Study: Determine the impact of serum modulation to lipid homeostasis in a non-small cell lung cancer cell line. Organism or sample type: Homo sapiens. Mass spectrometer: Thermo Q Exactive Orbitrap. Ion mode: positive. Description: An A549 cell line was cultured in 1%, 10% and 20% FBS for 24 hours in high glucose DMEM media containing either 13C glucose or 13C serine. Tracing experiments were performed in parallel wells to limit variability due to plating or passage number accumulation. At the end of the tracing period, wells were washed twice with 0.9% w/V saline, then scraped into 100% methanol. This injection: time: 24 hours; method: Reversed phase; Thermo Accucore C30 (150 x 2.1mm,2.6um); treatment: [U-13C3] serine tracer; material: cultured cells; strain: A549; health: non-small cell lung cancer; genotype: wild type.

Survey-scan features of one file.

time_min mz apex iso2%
18.18 766.539 1.1e7 -
18.18 793.592 6.4e6 -
18.18 704.522 1.2e6 -
18.18 736.527 8.2e5 -
18.19 788.519 6.3e5 103
18.20 692.558 2.2e7 8
18.20 709.553 4.8e6 8
18.20 822.600 1.3e6 -
18.20 731.540 1.0e6 -
18.20 714.541 9.4e5 -
18.23 730.537 2.0e6 -
18.24 674.511 6.9e6 14
18.24 891.300 6.4e5 -
18.25 494.565 1.8e6 -
18.27 746.510 7.4e6 17
18.27 768.491 1.0e6 17
18.27 556.493 8.3e5 -
18.28 724.527 1.1e8 19
18.28 583.508 2.8e6 7
18.30 810.599 2.5e7 12
18.30 753.552 1.4e6 -
18.32 750.542 2.5e7 21
18.32 772.524 1.9e6 -
18.33 768.588 3.6e7 11
18.33 742.574 1.1e7 -
18.33 798.599 5.0e6 12
18.33 740.556 1.6e6 -
18.33 790.571 1.3e6 -
18.33 838.622 1.2e6 -
18.33 596.565 1.0e6 -
18.33 832.582 9.6e5 -
18.34 785.604 1.6e6 -
18.34 816.586 6.6e5 -
18.35 794.604 1.7e7 12
18.35 956.847 8.4e5 21
18.35 741.559 7.2e5 -
18.36 684.202 7.0e7 50
18.36 773.528 9.0e5 -
18.36 820.621 8.7e5 19
18.36 429.088 8.3e5 28
18.37 834.599 1.8e7 -
18.37 756.552 9.6e6 -
18.38 718.574 5.3e7 10
18.39 734.569 3.8e8 11
18.39 744.590 1.7e7 11
18.39 550.628 4.4e6 8
18.39 816.422 1.8e6 -
18.39 769.556 6.9e5 -
18.40 731.606 1.0e7 23
18.40 538.518 2.4e6 -
18.40 520.508 1.6e6 -
18.40 759.071 1.0e6 -
18.40 540.525 9.2e5 -
18.41 906.604 9.9e5 -
18.42 783.569 1.3e7 -
18.42 700.526 4.3e6 17
18.42 766.675 2.0e6 14
18.42 1138.354 1.2e6 -
18.43 727.547 2.5e6 21
18.43 1162.856 9.4e5 -
18.44 798.539 3.0e6 -
18.45 1151.363 2.2e6 -
18.45 850.554 7.6e5 -
18.46 760.585 1.6e9 12
18.46 1163.356 9.4e5 -
18.47 726.543 5.2e6 -
18.47 704.557 1.8e6 -
18.47 784.570 1.5e6 -
18.47 220.838 9.2e5 -
18.47 1162.354 7.7e5 -
18.48 782.565 2.9e7 -
18.48 803.629 1.4e7 15
18.48 771.573 3.1e6 -
18.48 752.558 8.3e5 -
18.49 553.567 2.3e6 -
18.50 571.578 4.2e6 7
18.50 1164.371 1.1e6 -
18.51 1220.342 2.0e6 -
18.51 785.083 1.7e6 -
18.51 799.541 1.3e6 -
18.52 783.066 8.3e5 -
18.52 1175.361 7.2e5 -
18.52 786.599 5.1e8 14
18.52 792.551 2.8e6 72
18.52 730.573 2.4e6 -
18.52 1224.340 1.0e6 -
18.52 756.592 9.3e5 -
18.52 1177.881 7.1e5 -
18.53 808.581 1.4e7 -
18.53 520.435 1.2e6 -
18.53 824.553 1.1e6 18
18.54 738.542 1.4e6 -
18.54 824.616 8.4e5 -
18.55 692.521 7.5e5 -
18.55 492.440 6.4e5 -
18.56 760.304 6.3e7 4
18.56 777.327 4.3e7 5
18.56 820.357 4.6e6 6
18.56 805.357 1.3e6 -
18.56 801.326 1.2e6 -
